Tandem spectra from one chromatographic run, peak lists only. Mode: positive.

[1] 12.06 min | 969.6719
549.478(21.42),591.336(62.45),642.546(86.52),687.511(62.79),705.468(17.37),889.658(22.38),925.670(27.51),926.717(19.47),941.618(31.91),969.668(100.00).

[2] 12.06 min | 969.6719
321.242(84.72),331.150(51.07),409.349(55.37),561.486(39.89),604.446(54.69),621.618(49.56),688.497(39.21),715.388(42.53),935.659(100.00),969.661(68.46).

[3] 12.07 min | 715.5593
257.246(29.44),297.241(47.90),329.250(84.86),463.370(81.74),683.490(51.46),683.537(61.23),684.545(57.76),686.566(100.00),699.574(76.22),715.565(69.43).

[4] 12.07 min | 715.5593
111.115(30.47),121.103(19.52),175.110(59.62),531.432(23.43),545.414(19.53),682.346(44.90),684.560(32.30),685.560(53.12),686.556(100.00),687.574(20.35).

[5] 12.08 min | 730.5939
506.349(6.90),701.523(17.33),730.594(100.00).

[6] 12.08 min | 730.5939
57.071(81.59),283.261(92.04),303.153(100.00),667.544(4.14),698.575(36.04),699.564(65.53).

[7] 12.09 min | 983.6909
271.203(100.00),335.224(41.85),373.195(33.72),389.124(39.70),489.231(34.35),669.416(56.10),675.510(32.47),735.521(38.84),789.545(43.97),927.605(40.06).

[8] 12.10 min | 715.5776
57.071(81.79),71.049(43.38),71.084(85.84),121.099(76.56),138.983(29.59),185.130(100.00),190.171(7.73),334.308(65.23),642.536(39.94),684.559(24.46).

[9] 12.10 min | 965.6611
529.912(49.70),642.611(32.96),671.593(53.62),725.535(41.63),793.511(67.29),900.554(48.42),909.633(57.50),927.648(47.91),965.669(100.00).

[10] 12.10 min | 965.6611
217.117(97.36),275.202(100.00),365.116(66.21),373.225(70.61),461.280(40.53),592.533(51.03),598.437(95.85),657.392(56.01),921.605(48.90),924.644(61.62).

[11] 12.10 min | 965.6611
95.085(64.31),178.120(100.00),259.089(43.65),259.129(60.45),283.050(50.83),284.116(53.71),329.139(48.88),441.291(45.92),449.210(51.27),652.436(55.81).

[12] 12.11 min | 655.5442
177.112(6.45),403.304(8.99),494.455(5.84),655.540(100.00).

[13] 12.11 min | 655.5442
157.098(14.26),249.184(26.51),286.269(23.34),638.549(18.19),655.550(100.00).

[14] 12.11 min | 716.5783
205.162(34.14),394.199(11.22),478.347(41.40),672.452(11.50),679.524(20.42),698.568(6.15),716.576(100.00).

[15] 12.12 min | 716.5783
84.084(37.04),229.217(41.58),431.329(38.28),519.462(53.27),533.375(87.89),549.488(37.01),616.449(70.26),684.552(68.26),685.557(32.74),716.578(100.00).

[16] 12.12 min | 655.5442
165.056(17.98),370.367(7.98),528.465(4.21),640.552(22.44),655.546(100.00).

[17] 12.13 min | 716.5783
282.173(53.27),571.459(18.62),716.580(100.00).

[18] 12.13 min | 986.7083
437.358(14.73),573.391(100.00),576.274(30.83),699.538(20.75),722.608(61.38),737.528(13.06),839.593(22.72),917.641(18.79),923.610(29.30),986.705(45.29).

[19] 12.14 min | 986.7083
153.052(53.91),208.056(26.78),351.252(36.25),385.287(21.96),701.530(34.72),759.562(26.25),795.535(22.45),825.597(23.84),913.604(25.32),986.708(100.00).

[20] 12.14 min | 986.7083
97.064(64.16),131.087(76.17),215.095(98.63),215.111(65.43),295.073(72.31),377.222(100.00),411.158(78.42),439.184(53.76),685.463(56.74),942.657(59.33).

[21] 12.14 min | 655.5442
109.066(10.39),187.116(3.93),387.179(5.65),464.367(21.55),655.550(100.00).

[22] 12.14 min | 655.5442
290.209(5.97),400.281(31.40),655.547(100.00).

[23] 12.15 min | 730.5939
174.994(32.06),698.535(9.95),730.596(100.00).

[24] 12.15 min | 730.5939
145.068(29.49),174.103(27.73),313.274(23.27),435.282(12.43),475.343(59.42),508.432(24.29),668.574(28.49),698.568(25.81),699.568(22.77),730.598(100.00).

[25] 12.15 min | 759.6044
421.195(46.75),463.301(96.48),494.431(57.62),673.268(52.98),675.545(66.55),694.390(65.62),728.572(90.82),729.585(89.16),743.247(61.62),759.607(100.00).

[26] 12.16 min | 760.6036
212.057(12.43),490.402(11.68),548.457(22.39),590.480(7.93),674.526(6.65),675.528(10.62),728.581(0.89),760.602(100.00).

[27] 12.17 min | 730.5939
350.089(6.54),518.398(1.64),645.499(1.14),666.561(2.21),715.601(4.01),730.595(100.00).

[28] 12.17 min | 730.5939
461.258(9.66),503.343(12.10),518.415(12.24),519.322(15.95),606.495(10.53),616.500(13.21),620.390(13.67),675.446(10.57),701.589(19.36),730.591(100.00).

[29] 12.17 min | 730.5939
69.071(18.66),110.023(27.15),111.115(31.18),156.976(63.87),433.240(7.30),606.492(17.36),625.497(8.28),645.479(53.76),666.537(100.00),667.514(12.24).

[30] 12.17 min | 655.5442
57.070(100.00),152.142(50.54),161.092(61.91),492.445(19.06),641.529(4.06),655.554(92.68).

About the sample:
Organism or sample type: Tunicata
MS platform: 6545 Q-TOF LC/MS
Preparation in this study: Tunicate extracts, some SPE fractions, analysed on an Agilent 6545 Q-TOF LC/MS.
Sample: material: tunicate; method: Agilent 6545 Q-TOF LC/MS
Data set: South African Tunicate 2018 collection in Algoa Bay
